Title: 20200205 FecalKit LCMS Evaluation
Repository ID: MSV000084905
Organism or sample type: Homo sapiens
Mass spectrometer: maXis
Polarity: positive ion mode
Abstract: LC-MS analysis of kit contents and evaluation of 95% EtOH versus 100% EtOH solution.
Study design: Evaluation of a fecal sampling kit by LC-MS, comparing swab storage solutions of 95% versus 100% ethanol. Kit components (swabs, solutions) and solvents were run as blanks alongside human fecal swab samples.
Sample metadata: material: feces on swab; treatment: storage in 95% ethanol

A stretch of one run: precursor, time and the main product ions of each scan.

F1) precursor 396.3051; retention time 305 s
m/z	intensity
236.2222	1000
396.3045	214
237.2268	169
394.2882	81
81.0390	76
149.1120	73
95.0561	65
378.3064	53
97.0722	52
135.0969	52
219.1943	45
123.0917	42
317.2411	41
121.0785	39
163.1271	33
220.2045	33
140.1202	30
238.2259	29
265.1388	24
374.1540	23
109.0750	22
264.1237	20
96.0614	20
211.1309	20
133.0788	19
316.8802	19
359.9760	19
151.1269	18
95.0225	18
257.0452	18
287.0883	18
394.1283	18
86.0658	17
189.1274	17
354.1235	17
220.1192	17

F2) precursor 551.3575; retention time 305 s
m/z	intensity
180.0827	1000
305.1751	463
259.1676	457
136.0883	290
181.0861	117
306.1796	68
551.3574	66
303.1588	65
260.1714	62
137.0919	34
121.0627	28
126.0669	25
549.3542	22
120.0548	21
299.1636	19
138.0680	18
124.0491	16
261.1747	16
300.1714	16
182.0846	12
134.0713	12
304.1633	11
424.2527	10

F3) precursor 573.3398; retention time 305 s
m/z	intensity
573.3403	1000
315.1588	343
202.0656	300
327.1568	191
571.3220	112
180.0835	93
316.1615	79
148.0517	67
146.0362	47
328.1617	39
203.0705	36
313.1406	35
281.1482	31
571.2735	28
120.0586	23
269.1535	22
147.0449	22
325.1383	21
570.3384	16
123.0928	15
533.3023	15
219.1209	15
559.3190	15
193.0404	14
533.7921	13
110.0491	13
136.0628	13
327.2668	13
535.2807	13
149.1119	12
305.1776	12
362.2094	12
483.0466	12
136.0850	12
519.3271	12
527.4934	12

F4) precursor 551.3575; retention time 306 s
m/z	intensity
180.0827	1000
259.1680	388
305.1751	332
136.0883	286
181.0877	92
551.3573	79
306.1799	78
260.1702	70
549.3466	43
303.1618	41
299.1689	28
121.0625	28
137.0933	27
549.3057	26
113.0321	18
126.0670	16
424.2516	14
515.3785	12
307.1871	12
138.0669	12
162.0680	11

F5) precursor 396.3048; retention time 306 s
m/z	intensity
236.2224	1000
396.3066	250
237.2261	156
378.2980	54
135.0947	48
81.0396	39
149.1082	35
121.0750	35
107.0584	35
394.2572	26
137.1086	23
123.0932	21
209.1138	20
109.0730	20
81.0015	19
124.0851	19
138.1058	17
140.1246	17
238.2278	17
151.1259	16
93.0415	15
95.0560	13
373.2197	13
371.1997	13
133.0425	12
99.0509	12
337.2337	11
260.0302	11
335.1185	11
317.2460	10
384.1153	10

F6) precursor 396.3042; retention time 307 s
m/z	intensity
236.2224	1000
396.3044	309
237.2249	132
123.0916	48
121.0765	42
378.3007	42
394.2915	34
81.0392	32
95.0582	30
336.2806	30
137.1120	25
219.2014	25
135.0957	25
149.1134	22
147.0934	20
109.0742	19
100.0848	18
118.0263	16
131.0634	16
317.2388	16
394.2568	16
83.0553	15
195.1242	14
380.3067	14
353.1908	14
133.0780	12
191.1587	11
93.0395	11
97.0744	11
354.1923	11
208.1016	10

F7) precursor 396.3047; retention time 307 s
m/z	intensity
236.2225	1000
396.3044	254
237.2269	157
95.0565	39
378.2927	39
135.0946	37
394.2855	31
121.0748	28
81.0383	22
219.1944	20
123.0917	19
137.1103	17
379.2945	17
149.1127	16
140.1234	14
107.0585	12
109.0760	11

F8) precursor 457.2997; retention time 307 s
m/z	intensity
457.2999	1000
294.2319	164
295.2350	102
180.0842	60
455.3511	51
109.0748	46
121.0744	46
135.0947	39
123.0924	38
147.0925	37
219.1610	36
319.2551	35
81.0401	35
191.1600	33
124.0888	30
454.3205	30
133.0749	28
191.0843	28
141.0412	26
255.1944	26
131.0592	26
149.0749	25
415.2816	25
142.0454	24
163.1288	23
202.1492	22
107.0593	21
167.0838	21
439.2726	21
455.3069	20
161.1083	20
199.1162	19
441.3255	19
148.1001	19
215.1642	19
285.2353	19

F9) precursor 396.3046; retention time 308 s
m/z	intensity
236.2230	1000
396.3055	322
237.2268	139
394.2925	58
378.2924	57
95.0570	46
121.0769	32
81.0381	28
137.1086	27
379.2955	25
219.1915	25
135.0925	25
93.0412	18
118.0256	18
83.0553	17
107.0579	17
110.0725	14
238.2311	13
317.2397	12
381.3147	11
119.0629	11
124.0874	10

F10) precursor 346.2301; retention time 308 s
m/z	intensity
346.2275	1000
123.0199	194
193.0330	51
109.0718	44
326.2950	42
173.0770	39
163.0897	34
205.0307	34
163.0545	33
124.0645	31
150.0464	31
218.0481	30
269.0974	27
299.0454	27
340.2042	27
175.1309	27
324.1460	25
247.1581	24
318.1404	24
344.2056	24
127.1060	23
152.0723	23
340.6695	23
178.9243	23
110.0402	22
135.0920	22
145.0329	22
227.1030	22
319.1740	22
95.0555	21
224.1059	21
296.1419	21
168.0909	21
272.0849	21
273.1457	21
188.0354	20

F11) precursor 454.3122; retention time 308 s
m/z	intensity
294.2309	1000
141.0433	299
295.2352	199
133.0787	91
336.2867	76
109.0749	72
121.0750	66
436.3092	62
213.1449	58
95.0568	56
393.3131	55
180.0791	53
277.1707	52
383.3220	48
83.0549	47
399.2830	47
435.3166	47
191.1623	46
167.0913	45
79.0232	45
177.0694	44
81.0384	44
265.1665	43
366.2417	43
281.1970	41
237.1358	39
140.0455	39
421.2337	38
145.0763	37
285.2306	36
114.0338	36
131.0586	36
291.1825	36
233.1382	35
452.3153	35
119.0613	34

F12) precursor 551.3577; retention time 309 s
m/z	intensity
259.1674	1000
180.0826	758
136.0885	416
305.1758	328
260.1702	195
426.2709	110
551.3577	88
181.0857	87
303.1581	58
306.1785	56
301.1813	52
124.0506	44
137.0923	42
427.2721	28
121.0638	26
126.0669	18
134.0727	17
300.1724	16
549.3445	14
122.0710	14
261.1729	14
304.1657	13
120.0555	12
307.1829	12
302.1820	11

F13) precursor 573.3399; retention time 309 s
m/z	intensity
573.3405	1000
202.0660	492
315.1572	385
327.1592	195
148.0517	130
281.1490	111
316.1602	86
146.0350	86
203.0691	58
571.3333	57
328.1626	53
283.1626	26
448.2459	25
325.1375	24
313.1435	24
136.0895	22
323.1620	21
282.1523	19
180.0820	19
314.1414	16
269.1509	15
317.1620	15
324.1664	12
270.1509	11
259.1622	10
147.0424	10
316.1115	10
149.0544	10
449.2618	8
555.3250	8
329.1590	8
184.0524	8
570.3478	7
571.2785	7
321.1204	7
185.1050	6

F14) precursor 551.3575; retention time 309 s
m/z	intensity
259.1675	1000
180.0828	795
136.0885	393
305.1755	330
260.1703	194
426.2696	125
181.0857	100
551.3595	84
306.1786	64
301.1801	57
124.0504	43
427.2737	38
137.0919	35
303.1592	27
121.0640	22
120.0550	21
126.0664	19
261.1730	14
134.0723	13
300.1696	13
122.0704	13
302.1828	12
138.0681	10

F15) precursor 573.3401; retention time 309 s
m/z	intensity
573.3397	1000
202.0663	578
315.1574	540
327.1590	241
148.0509	145
146.0355	119
316.1604	100
203.0694	76
281.1509	70
571.3212	48
269.1471	38
328.1618	37
448.2520	36
180.0814	32
323.1659	30
313.1407	27
136.0888	20
283.1676	19
339.1280	13
317.1624	12
149.0559	12
449.2571	11
259.1632	11
147.0390	10
324.1650	8
126.0698	8
168.0803	7
305.1744	7
314.1468	7
358.1415	6
282.1510	6

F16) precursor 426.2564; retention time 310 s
m/z	intensity
285.2306	1000
426.2618	329
408.2415	173
286.2333	156
254.2341	104
365.2005	100
409.2481	75
406.3110	64
216.0474	45
389.2608	43
211.1913	39
287.2364	36
95.0579	35
409.3363	32
154.9910	31
184.0548	29
180.0796	28
147.0922	25
203.1634	24
374.1484	24
119.0620	23
114.0657	23
134.0722	22
126.0629	22
301.1819	22
391.2720	22
109.0749	22
115.0592	21
255.2338	21
81.0390	20
233.0571	20
388.3200	20
405.3009	19
221.1370	19
105.0203	19
198.0359	19

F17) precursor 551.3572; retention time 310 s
m/z	intensity
259.1671	1000
180.0825	757
305.1753	365
136.0883	359
260.1706	176
426.2692	128
551.3574	99
181.0857	83
306.1791	65
301.1794	61
137.0915	37
124.0506	35
427.2734	32
121.0637	21
261.1743	18
134.0731	17
126.0668	16
120.0556	16
303.1601	14
302.1830	14
300.1710	11

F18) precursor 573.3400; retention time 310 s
m/z	intensity
573.3402	1000
202.0663	519
315.1574	452
327.1587	167
316.1615	100
148.0499	91
146.0352	83
281.1487	63
203.0691	55
328.1595	39
448.2528	30
571.3400	21
323.1673	19
180.0847	19
269.1471	16
136.0910	14
282.1512	14
283.1611	13
325.1407	11
259.1657	10
149.0555	9
313.1414	9
449.2646	7
571.2439	7
317.1572	6
529.2790	6
286.0538	6
168.0821	6
204.0733	5
339.1226	5

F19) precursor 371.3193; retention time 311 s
m/z	intensity
268.2508	1000
269.2542	188
371.3197	117
212.2211	23
270.2578	15
211.1890	10

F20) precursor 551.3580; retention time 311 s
m/z	intensity
180.0826	1000
259.1673	919
136.0885	528
305.1755	288
260.1695	176
181.0865	139
426.2704	114
301.1791	90
551.3599	78
124.0495	55
306.1808	52
137.0920	48
427.2702	48
302.1824	30
126.0668	27
121.0632	26
134.0728	24
549.3544	19
120.0552	19
272.1408	18
300.1758	16
261.1739	16
122.0714	14
138.0684	13
424.2510	12
428.2747	12
182.0869	12
548.3539	11

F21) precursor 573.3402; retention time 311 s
m/z	intensity
573.3406	1000
202.0667	496
315.1584	408
327.1589	151
203.0683	94
148.0501	77
146.0346	76
281.1503	69
316.1593	69
571.3229	68
328.1637	32
448.2506	27
283.1706	27
180.0811	23
305.1728	23
293.1752	18
571.2677	18
121.0594	15
299.1597	15
570.4221	14
145.0799	14
286.0525	13
462.9446	13
570.3418	13
147.0421	13
308.1510	13
323.1606	13
198.0572	13
269.1545	13
149.0532	13
241.1594	13
83.0549	12
296.0674	12
480.2665	12
553.2953	12
428.2250	12

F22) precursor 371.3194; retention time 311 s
m/z	intensity
268.2509	1000
269.2549	166
371.3194	117
212.2207	26
270.2578	15

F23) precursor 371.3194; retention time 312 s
m/z	intensity
268.2505	1000
269.2543	186
371.3177	121
212.2230	59
357.2696	22
270.2567	18

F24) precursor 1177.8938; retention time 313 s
m/z	intensity
357.2705	1000
785.5970	298
358.2740	295
786.6003	161
375.2824	131
339.2592	73
787.6048	45
359.2772	37
376.2854	34
215.1631	25
321.2483	25
195.1198	23
340.2624	20
243.1957	19
275.1882	19
247.1552	19
221.1374	19
261.1710	15
189.1453	15
767.5850	14
393.2946	14
175.1289	13
229.1794	12

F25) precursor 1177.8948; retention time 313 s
m/z	intensity
357.2705	1000
358.2737	596
785.5970	553
786.6011	363
375.2822	266
339.2588	170
787.6046	127
359.2767	77
376.2857	70
215.1626	70
321.2474	54
247.1544	51
221.1373	50
195.1197	48
243.1958	48
340.2624	43
275.1875	40
767.5858	39
261.1704	36
175.1282	35
229.1793	33
393.2942	30
189.1451	28
181.1029	24
201.1457	23
203.1613	22
768.5880	21
161.1113	20
235.1539	20
207.1202	19
357.8086	18
249.1703	17
788.6096	17
263.1867	17
163.1270	16
301.2045	14

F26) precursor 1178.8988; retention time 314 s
m/z	intensity
357.2706	1000
358.2740	751
785.5978	462
375.2824	329
786.6020	307
339.2589	236
787.6044	116
359.2768	103
215.1626	99
376.2859	87
321.2473	79
247.1544	75
195.1196	74
221.1370	73
243.1958	68
275.1872	60
340.2620	59
261.1709	51
175.1280	49
229.1792	48
767.5867	47
189.1449	43
201.1458	37
181.1028	34
203.1621	34
235.1536	32
393.2938	32
161.1110	30
207.1204	30
263.1863	27
163.1268	25
357.8090	24
768.5899	23
249.1702	23
301.2048	22
322.2502	21

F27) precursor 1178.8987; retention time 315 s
m/z	intensity
357.2703	1000
358.2737	660
785.5972	497
786.6016	332
375.2822	288
339.2586	194
787.6041	117
359.2765	86
215.1622	78
376.2856	73
321.2470	65
195.1195	60
247.1544	59
221.1370	56
243.1956	53
340.2619	49
275.1870	49
767.5858	44
261.1710	43
229.1788	40
175.1279	38
189.1448	34
393.2938	31
201.1456	29
181.1029	27
203.1617	25
161.1108	25
235.1537	24
207.1201	24
768.5900	22
357.8086	21
263.1865	20
788.6091	19
249.1696	19
301.2044	19
163.1272	19

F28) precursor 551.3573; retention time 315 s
m/z	intensity
180.0826	1000
259.1674	821
305.1758	382
136.0883	235
260.1706	154
181.0858	118
426.2701	97
551.3585	97
306.1794	65
301.1791	36
427.2731	28
137.0918	26
124.0506	23
126.0665	21
121.0631	19
261.1762	18
120.0549	18
138.0677	18
182.0890	11

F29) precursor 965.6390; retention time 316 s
m/z	intensity
573.3399	1000
574.3430	345
315.1567	245
202.0661	221
327.1572	150
575.3482	89
316.1602	41
281.1499	32
148.0506	31
328.1600	27
203.0701	24
146.0338	17
448.2501	16
576.3521	15
269.1488	12

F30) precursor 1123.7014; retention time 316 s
m/z	intensity
573.3400	1000
574.3430	341
315.1569	166
202.0661	147
575.3529	131
327.1570	123
576.3558	34
316.1601	30
1123.7003	24
148.0507	23
281.1500	23
328.1600	22
203.0695	16

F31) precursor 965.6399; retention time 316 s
m/z	intensity
573.3395	1000
574.3425	331
315.1570	321
202.0660	270
575.3541	215
327.1584	178
316.1596	54
576.3564	45
148.0515	40
328.1617	34
281.1483	30
203.0704	27
146.0352	20
283.1661	17
448.2504	17

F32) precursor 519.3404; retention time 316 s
m/z	intensity
519.3407	1000
141.0427	543
459.3197	84
417.3058	63
449.2493	38
431.2430	35
517.3121	31
395.2173	30
123.0291	28
142.0456	24
460.3224	22
517.3868	19
418.3096	17
103.0116	14
501.3320	13
413.2308	11
516.3342	10
467.2661	10
204.0704	9
502.3311	8
149.0730	8
107.0592	7
450.2524	7
432.2413	7
495.2487	7
171.0959	7
187.1257	6
145.0775	6
261.1293	6
477.2466	6
253.1295	6
357.2707	6
138.0316	6
106.0434	6

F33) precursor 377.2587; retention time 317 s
m/z	intensity
377.2584	1000
357.2703	801
358.2744	268
339.2592	137
215.1635	56
161.1121	49
135.0938	44
121.0752	43
321.2478	43
201.1472	42
375.2793	42
340.2645	40
195.1228	40
147.0935	39
149.1111	35
275.1873	33
221.1392	32
247.1548	32
175.1279	31
243.1968	31
359.2781	31
284.2817	30
189.1477	29
229.1810	29
133.0767	29
261.1712	26
109.0749	26
81.0382	26
159.0952	25
181.1028	25
334.1333	23
95.0563	21
203.1630	21
119.0611	21
145.0790	18
163.1285	17

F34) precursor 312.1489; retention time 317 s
m/z	intensity
312.1485	1000
227.0551	880
169.0444	533
141.0462	427
112.0494	389
197.0416	224
199.0594	185
228.0570	121
170.0497	112
131.0239	97
142.0500	70
161.0401	54
86.0654	48
115.0277	47
83.0184	33
164.0906	31
135.0229	28
229.0645	28
208.1177	24
84.0517	24
159.0228	23
132.0276	22
190.1090	22
113.0522	21
187.0578	20
151.0781	20
159.0970	19
173.0446	17
185.0426	16
121.0729	16
152.0838	15
198.0365	15
149.0012	14
155.0251	14
254.2339	14
293.2021	14

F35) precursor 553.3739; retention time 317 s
m/z	intensity
180.0825	1000
259.1673	368
305.1758	288
136.0885	237
261.1831	121
181.0859	92
426.2713	70
260.1688	59
551.3589	51
306.1785	48
553.3708	32
137.0930	26
126.0666	24
301.1781	22
120.0542	20
124.0506	19
262.1861	17
121.0629	15
134.0711	13
427.2708	12
182.0883	10

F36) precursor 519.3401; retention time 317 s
m/z	intensity
519.3398	1000
141.0426	329
417.3051	50
459.3187	36
142.0473	25
123.0306	24
517.3817	22
517.3121	20
460.3188	15
418.3083	13
501.3271	10
449.2529	8
431.2373	7
419.3135	6
395.2143	6
95.0581	5
516.3745	5
263.1488	5

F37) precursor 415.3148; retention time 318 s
m/z	intensity
397.3035	1000
415.3145	420
398.3074	289
145.0789	86
213.1479	74
147.0944	73
255.1944	72
399.3106	63
159.0952	62
239.1635	61
289.2034	60
131.0609	59
161.1112	57
379.2915	51
135.0928	48
119.0603	47
227.1647	45
133.0766	43
287.1914	42
199.1326	41
254.1876	41
173.1127	39
215.1638	39
107.0581	36
303.2226	36
315.2188	36
241.1800	36
171.0977	35
121.0742	33
185.1104	28
143.0621	28
201.1444	28
97.0733	27
253.1873	27
149.1093	26
109.0734	22

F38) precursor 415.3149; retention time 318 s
m/z	intensity
397.3038	1000
415.3148	524
398.3064	312
145.0786	76
159.0947	57
227.1651	54
399.3096	52
213.1467	47
255.1976	43
379.2922	42
147.0951	41
161.1107	39
289.2032	32
119.0600	31
133.0780	29
287.1881	29
315.2244	27
81.0394	25
199.1302	25
241.1807	23
239.1642	22
187.1293	22
201.1463	22
135.0942	21
303.2222	21
131.0612	21
107.0594	21
357.2710	21
253.1821	20
171.0969	20
123.0912	19
215.1616	18
301.2081	18
121.0763	18
109.0735	17
95.0569	17

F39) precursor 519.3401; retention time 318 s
m/z	intensity
519.3398	1000
141.0430	472
417.3074	78
459.3166	54
142.0464	35
517.3097	31
123.0304	29
517.3786	23
418.3081	16
460.3218	15
431.2387	8
503.3360	8
95.0579	7
84.9982	7
113.0319	7
516.3007	7
93.0417	7
413.2355	6
81.0405	6
449.2626	5
419.3113	5
91.0244	5

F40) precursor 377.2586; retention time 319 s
m/z	intensity
377.2592	1000
357.2704	140
358.2725	42
339.2603	25
284.2829	17
161.1125	12
375.2378	11
334.1304	11
81.0399	10
243.1993	10
340.2613	10
149.1117	9
215.1669	9
163.1249	9
119.0600	9
147.0939	9
91.0236	8
109.0739	8
321.2477	7
167.0731	7
247.1522	7
248.1653	7
317.2350	6
181.1059	6
203.1649	6
135.0933	6
201.1531	5
